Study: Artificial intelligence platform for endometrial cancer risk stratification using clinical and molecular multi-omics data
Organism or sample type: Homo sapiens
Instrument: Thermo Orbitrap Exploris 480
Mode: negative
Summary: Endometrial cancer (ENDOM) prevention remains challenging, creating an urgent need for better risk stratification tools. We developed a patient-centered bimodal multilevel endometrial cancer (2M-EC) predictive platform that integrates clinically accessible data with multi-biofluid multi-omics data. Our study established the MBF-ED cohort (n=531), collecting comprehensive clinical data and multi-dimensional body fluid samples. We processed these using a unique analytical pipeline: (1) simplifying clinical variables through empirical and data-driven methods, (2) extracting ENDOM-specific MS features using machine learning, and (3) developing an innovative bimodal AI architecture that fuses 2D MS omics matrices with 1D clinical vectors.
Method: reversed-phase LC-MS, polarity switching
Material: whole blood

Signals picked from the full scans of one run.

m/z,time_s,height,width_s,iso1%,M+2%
280.236,575,4.9e6,12,-,-
89.024,575,3.7e6,19,-,-
245.067,575,1.0e6,7,-,-
100.926,575,9.1e5,3,-,-
115.076,575,3.9e6,10,-,-
227.202,575,1.9e6,17,-,-
829.570,575,1.8e6,10,46,21
488.359,575,1.6e6,4,-,-
883.534,575,1.3e6,10,40,-
564.391,575,1.2e6,13,-,-
141.017,575,1.0e6,13,-,-
393.373,575,9.5e5,7,-,-
581.477,575,8.7e5,5,-,-
249.078,575,8.0e5,11,-,-
516.377,575,7.7e5,7,-,-
351.163,575,6.1e5,16,-,-
441.395,576,5.8e6,3,25,-
327.290,576,3.6e6,6,-,-
421.368,576,3.3e6,4,35,-
489.277,576,2.8e6,3,-,-
253.217,576,2.0e6,17,28,-
807.502,576,1.4e6,11,-,-
283.110,576,1.3e6,3,-,-
570.481,576,1.2e6,5,-,-
232.059,576,8.7e5,14,-,-
619.493,576,7.0e5,12,-,-
408.356,576,6.9e5,4,-,-
624.393,576,5.9e5,4,-,-
437.364,577,4.0e6,7,29,-
618.403,577,1.8e6,5,35,-
255.088,577,1.1e6,15,-,-
241.072,577,8.5e5,13,-,-
230.563,577,3.1e6,19,-,-
431.353,577,1.4e6,6,-,-
584.416,577,8.4e5,15,55,-
820.552,577,7.6e5,11,-,-
303.233,577,7.6e5,13,-,-
79.957,577,6.4e5,16,-,-
225.059,578,1.6e6,23,26,-
309.244,578,1.3e6,3,-,-
393.241,578,8.6e5,5,-,-
239.085,579,6.8e6,38,26,-
246.075,579,2.4e6,21,-,-
164.895,579,2.3e6,94,-,-
538.419,579,1.7e6,12,-,-
369.301,579,1.3e6,4,-,-
281.123,579,6.1e5,13,-,-
480.309,579,1.3e6,4,-,-
553.426,579,1.3e6,9,37,-
736.528,579,1.0e6,5,58,-
518.363,579,6.3e5,3,-,-
774.544,580,4.3e6,6,45,-
489.395,580,1.3e6,6,25,-
492.346,580,1.3e6,3,-,-
522.322,580,8.6e5,3,-,-
281.264,580,6.4e5,3,-,-
515.410,581,5.0e6,4,36,-
365.237,581,3.0e6,5,21,-
405.374,581,1.8e6,9,27,-
803.555,581,1.2e6,10,-,-
385.311,581,1.9e6,3,-,-
572.362,581,6.1e5,6,-,-
617.476,582,1.5e6,9,44,-
513.416,582,1.4e6,5,-,-
658.489,583,6.5e6,9,42,-
547.437,583,5.6e6,16,42,-
524.299,583,3.5e6,5,28,-
695.419,583,3.2e6,8,48,15
527.410,583,2.4e6,11,40,-
558.401,583,1.1e6,7,-,-
868.606,583,7.2e5,6,-,-
538.375,583,7.2e5,15,-,-
431.389,583,7.1e5,14,-,-
804.559,583,6.8e5,9,-,-
100.929,583,6.0e5,4,-,-
390.268,583,4.9e6,4,29,-
115.076,583,4.2e6,7,-,-
871.581,583,2.8e6,7,-,-
726.541,583,1.0e6,7,57,-
566.406,583,7.8e5,19,-,-
404.284,583,7.3e5,3,-,-
557.321,583,7.3e5,25,-,-
288.619,583,6.6e5,10,-,-
100.938,583,6.5e5,7,-,-
873.587,583,5.7e5,6,-,-
439.379,584,1.4e6,10,42,-
416.284,584,1.3e6,4,-,-
199.170,584,8.3e5,15,-,-
419.353,584,6.5e5,5,-,-
602.410,584,6.1e5,7,-,-
794.570,584,5.8e5,6,-,-
451.380,585,6.6e6,13,31,-
409.263,585,1.7e6,4,-,-
511.304,585,3.4e6,4,25,-
239.075,585,1.4e6,23,-,-
872.584,585,1.3e6,9,-,-
297.280,585,1.3e6,3,-,-
453.289,585,1.1e6,4,-,-
455.353,585,7.8e5,3,-,-
246.577,585,6.7e5,21,-,-
